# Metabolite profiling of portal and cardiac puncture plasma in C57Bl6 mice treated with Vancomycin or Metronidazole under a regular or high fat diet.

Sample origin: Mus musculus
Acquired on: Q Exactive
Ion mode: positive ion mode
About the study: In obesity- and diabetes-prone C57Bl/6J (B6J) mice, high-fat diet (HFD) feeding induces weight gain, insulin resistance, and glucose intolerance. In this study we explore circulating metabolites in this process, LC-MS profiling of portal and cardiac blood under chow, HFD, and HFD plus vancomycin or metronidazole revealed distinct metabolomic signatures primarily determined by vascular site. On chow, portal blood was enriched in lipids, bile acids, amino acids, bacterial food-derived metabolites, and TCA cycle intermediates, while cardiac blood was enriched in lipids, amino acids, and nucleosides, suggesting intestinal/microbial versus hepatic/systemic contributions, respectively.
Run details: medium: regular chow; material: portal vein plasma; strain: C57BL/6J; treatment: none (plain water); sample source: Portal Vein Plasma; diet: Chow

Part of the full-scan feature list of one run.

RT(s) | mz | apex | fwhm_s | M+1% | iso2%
521 | 261.142 | 5.0e5 | 3 | 11 | -
521 | 284.206 | 6.5e5 | 4 | - | -
522 | 244.211 | 2.7e6 | 3 | 11 | -
522 | 160.132 | 2.1e6 | 5 | 10 | -
522 | 276.117 | 1.6e6 | 4 | 11 | -
522 | 112.006 | 3.0e5 | 7 | - | -
522 | 265.014 | 2.4e5 | 5 | - | -
522 | 170.046 | 1.7e5 | 2 | - | -
522 | 192.061 | 7.7e5 | 10 | 13 | -
522 | 144.981 | 3.3e5 | 32 | - | -
522 | 217.103 | 1.9e5 | 16 | - | -
522 | 171.043 | 1.7e5 | 3 | - | -
523 | 308.071 | 4.1e5 | 5 | - | -
523 | 128.018 | 2.0e6 | 5 | 13 | 17
523 | 110.008 | 1.7e6 | 6 | - | -
523 | 152.035 | 1.3e6 | 8 | - | -
523 | 100.111 | 2.4e5 | 3 | - | -
523 | 146.980 | 2.4e5 | 18 | - | -
523 | 153.032 | 1.5e6 | 8 | - | -
523 | 169.045 | 1.1e6 | 9 | - | -
523 | 102.090 | 1.8e5 | 1 | - | -
523 | 167.031 | 1.7e5 | 2 | - | -
523 | 146.029 | 1.7e5 | 4 | - | -
523 | 205.120 | 1.4e6 | 4 | - | -
523 | 130.086 | 1.2e6 | 4 | 5 | -
523 | 226.103 | 9.5e5 | 4 | - | -
523 | 85.028 | 8.2e5 | 3 | - | -
523 | 152.038 | 5.2e5 | 8 | - | -
524 | 407.236 | 6.9e5 | 3 | 21 | -
524 | 145.049 | 7.0e5 | 5 | - | -
524 | 94.045 | 5.0e5 | 5 | - | -
524 | 111.009 | 2.8e5 | 4 | - | -
524 | 562.339 | 3.6e5 | 6 | 60 | -
524 | 354.009 | 1.8e5 | 5 | - | -
525 | 100.111 | 1.7e5 | 1 | - | -
525 | 272.206 | 2.6e5 | 4 | - | -
525 | 607.368 | 4.2e5 | 5 | - | -
525 | 167.056 | 2.0e5 | 4 | - | -
526 | 248.147 | 2.3e6 | 4 | 15 | -
526 | 129.065 | 4.9e5 | 4 | - | -
526 | 353.008 | 2.6e5 | 3 | - | -
526 | 148.132 | 2.4e5 | 4 | - | -
526 | 168.048 | 2.2e5 | 4 | - | -
526 | 196.153 | 2.1e5 | 10 | - | -
527 | 188.034 | 4.5e5 | 4 | - | -
527 | 370.997 | 3.3e5 | 4 | - | -
527 | 262.163 | 1.9e6 | 3 | 15 | -
527 | 606.867 | 9.1e5 | 7 | - | -
527 | 162.111 | 8.4e5 | 1 | - | -
528 | 606.365 | 1.5e6 | 7 | - | -
528 | 159.076 | 3.9e5 | 4 | - | -
528 | 292.200 | 2.6e5 | 3 | 14 | -
529 | 132.138 | 1.8e5 | 4 | - | -
530 | 164.115 | 4.2e5 | 1 | - | -
530 | 221.168 | 3.5e5 | 3 | 22 | -
530 | 173.091 | 2.4e5 | 5 | - | -
531 | 84.959 | 5.8e5 | 2 | - | -
531 | 100.111 | 2.0e5 | 9 | - | -
532 | 218.084 | 2.3e5 | 4 | - | -
532 | 584.352 | 4.3e5 | 5 | - | -
533 | 217.080 | 2.7e6 | 4 | - | -
533 | 102.127 | 2.6e6 | 4 | - | -
533 | 165.119 | 3.8e5 | 4 | - | -
533 | 189.086 | 2.1e5 | 4 | - | -
533 | 239.062 | 1.8e5 | 3 | - | -
534 | 184.093 | 2.3e6 | 4 | 9 | -
534 | 323.215 | 1.3e6 | 2 | 18 | -
534 | 248.147 | 9.3e5 | 6 | - | -
534 | 200.067 | 3.8e5 | 3 | - | -
534 | 629.380 | 4.0e5 | 7 | 48 | -
534 | 345.197 | 2.9e5 | 2 | - | -
534 | 125.020 | 1.7e5 | 2 | - | -
534 | 163.109 | 2.1e6 | 4 | - | -
534 | 255.942 | 2.0e5 | 10 | - | -
535 | 102.033 | 4.6e5 | 3 | - | -
535 | 122.546 | 2.6e5 | 4 | - | -
535 | 160.141 | 2.0e5 | 5 | - | -
535 | 628.377 | 1.5e6 | 9 | 58 | -
535 | 141.065 | 9.7e5 | 6 | - | -
535 | 111.038 | 7.5e5 | 7 | - | -
535 | 129.978 | 2.4e5 | 13 | - | -
535 | 171.005 | 2.0e5 | 12 | - | -
535 | 273.953 | 2.0e5 | 6 | - | -
535 | 205.125 | 1.8e5 | 5 | - | -
535 | 214.916 | 1.7e5 | 2 | - | -
535 | 99.531 | 2.0e5 | 10 | - | -
535 | 90.525 | 1.9e5 | 6 | - | -
536 | 84.959 | 1.7e6 | 5 | - | -
536 | 240.179 | 2.8e5 | 36 | - | -
536 | 176.127 | 1.3e6 | 5 | 8 | -
536 | 185.022 | 1.1e6 | 9 | 6 | -
536 | 170.957 | 1.6e5 | 12 | - | -
537 | 142.026 | 5.5e5 | 12 | - | -
537 | 139.057 | 1.3e6 | 1 | - | -
537 | 158.026 | 1.1e6 | 66 | - | -
537 | 102.033 | 4.1e5 | 3 | - | -
537 | 126.989 | 3.2e5 | 17 | 13 | -
537 | 243.181 | 1.0e6 | 3 | 27 | -
537 | 122.546 | 3.5e5 | 9 | - | -
538 | 143.996 | 2.1e6 | 16 | - | -
538 | 118.085 | 1.0e6 | 3 | - | -
538 | 176.164 | 5.2e5 | 4 | - | -
538 | 217.103 | 1.8e5 | 11 | - | -
538 | 309.135 | 2.1e5 | 3 | 30 | -
538 | 84.959 | 1.5e6 | 6 | - | -
538 | 208.038 | 9.9e5 | 8 | 9 | -
538 | 152.946 | 5.5e5 | 15 | - | -
538 | 168.015 | 5.3e5 | 12 | 9 | -
538 | 193.973 | 5.1e5 | 10 | - | -
538 | 173.077 | 3.7e5 | 9 | - | -
539 | 118.085 | 1.7e6 | 2 | - | -
539 | 341.288 | 6.1e5 | 4 | 26 | -
539 | 606.365 | 4.8e5 | 11 | 48 | -
540 | 81.017 | 2.3e5 | 8 | - | -
540 | 139.052 | 2.2e5 | 4 | - | -
540 | 160.036 | 1.1e6 | 4 | - | -
540 | 176.010 | 5.5e5 | 4 | 8 | -
542 | 650.390 | 1.2e6 | 9 | 71 | -
542 | 127.122 | 2.2e5 | 3 | - | -
543 | 102.033 | 4.3e5 | 5 | - | -
543 | 260.159 | 2.1e5 | 2 | - | -
544 | 156.041 | 1.3e6 | 7 | - | -
544 | 102.127 | 2.4e6 | 2 | - | -
544 | 236.167 | 4.0e5 | 3 | - | -
544 | 273.119 | 4.3e5 | 3 | - | -
545 | 294.211 | 4.6e5 | 3 | - | -
546 | 141.071 | 3.7e5 | 5 | - | -
546 | 202.037 | 2.0e5 | 1 | - | -
546 | 628.879 | 3.0e5 | 7 | - | -
546 | 121.093 | 1.8e5 | 4 | - | -
547 | 276.201 | 1.9e6 | 4 | 14 | -
548 | 118.082 | 6.8e5 | 1 | - | -
549 | 102.127 | 2.8e6 | 25 | - | -
549 | 141.113 | 4.0e5 | 4 | - | -
549 | 159.123 | 1.9e6 | 4 | 7 | -
549 | 672.404 | 9.6e5 | 8 | 69 | -
549 | 162.111 | 2.6e6 | 1 | - | -
550 | 84.959 | 7.0e5 | 7 | - | -
550 | 119.089 | 2.4e6 | 2 | - | -
550 | 84.959 | 7.4e5 | 1 | - | -
551 | 278.217 | 2.9e5 | 4 | 13 | -
551 | 119.089 | 6.6e5 | 1 | - | -
552 | 243.181 | 3.0e5 | 4 | 26 | -
552 | 229.117 | 6.5e5 | 7 | 12 | -
553 | 140.105 | 9.7e5 | 1 | - | -
554 | 144.101 | 4.1e5 | 1 | - | -
554 | 131.128 | 3.6e5 | 4 | - | -
555 | 217.153 | 2.2e5 | 4 | 12 | -
555 | 241.029 | 7.9e5 | 6 | - | -
555 | 174.134 | 3.0e5 | 4 | - | -
555 | 276.099 | 4.6e5 | 5 | 13 | 5
556 | 110.581 | 2.5e5 | 3 | - | -
556 | 140.603 | 2.0e5 | 3 | - | -
556 | 312.164 | 2.1e6 | 2 | 15 | 1
556 | 140.606 | 9.1e5 | 4 | - | -
556 | 292.196 | 1.4e6 | 5 | 13 | -
556 | 694.415 | 6.3e5 | 10 | 74 | -
556 | 279.202 | 5.4e5 | 4 | - | -
557 | 84.959 | 5.5e5 | 1 | - | -
557 | 197.100 | 6.5e5 | 4 | 9 | -
557 | 95.060 | 2.2e5 | 4 | - | -
557 | 81.017 | 2.1e5 | 246 | - | -
557 | 450.210 | 1.8e5 | 3 | 18 | -
557 | 132.101 | 1.0e6 | 2 | - | -
557 | 84.959 | 5.4e5 | 2 | - | -
557 | 349.228 | 4.6e5 | 3 | 11 | -
558 | 176.115 | 6.0e5 | 5 | 8 | -
558 | 468.956 | 2.5e5 | 7 | 70 | -
559 | 145.104 | 1.4e6 | 4 | 4 | -
559 | 287.140 | 4.5e5 | 3 | - | -
559 | 130.097 | 2.2e5 | 5 | - | -
559 | 110.071 | 4.9e5 | 7 | - | -
559 | 189.134 | 2.8e5 | 4 | - | -
560 | 158.117 | 2.1e6 | 2 | - | -
560 | 178.058 | 9.7e5 | 8 | - | -
560 | 166.083 | 2.4e5 | 5 | - | -
561 | 158.117 | 2.6e6 | 3 | 8 | -
561 | 157.079 | 9.6e5 | 7 | 7 | -
561 | 75.099 | 4.9e5 | 7 | - | -
561 | 84.959 | 4.7e5 | 2 | - | -
562 | 84.959 | 4.7e5 | 1 | - | -
563 | 148.042 | 1.5e6 | 5 | 6 | 4
564 | 118.086 | 1.6e6 | 6 | - | -
564 | 84.959 | 4.6e5 | 2 | - | -
564 | 716.429 | 4.4e5 | 9 | 39 | -
565 | 716.930 | 3.5e5 | 9 | 50 | -
565 | 167.012 | 2.3e6 | 2 | - | -
565 | 70.065 | 2.0e5 | 1 | - | -
565 | 115.086 | 1.4e6 | 4 | 5 | -
566 | 212.102 | 4.1e5 | 4 | 11 | 13
566 | 483.632 | 3.2e5 | 10 | 19 | -
566 | 155.078 | 6.6e5 | 4 | - | -
566 | 75.099 | 5.0e5 | 3 | - | -
566 | 89.107 | 5.6e5 | 2 | - | -
567 | 483.966 | 2.5e5 | 8 | 48 | -
567 | 167.012 | 2.1e6 | 6 | - | -
567 | 72.080 | 6.2e5 | 2 | - | -
567 | 130.086 | 2.0e5 | 2 | - | -
567 | 89.107 | 9.9e5 | 2 | - | -
568 | 245.074 | 2.7e5 | 184 | - | -
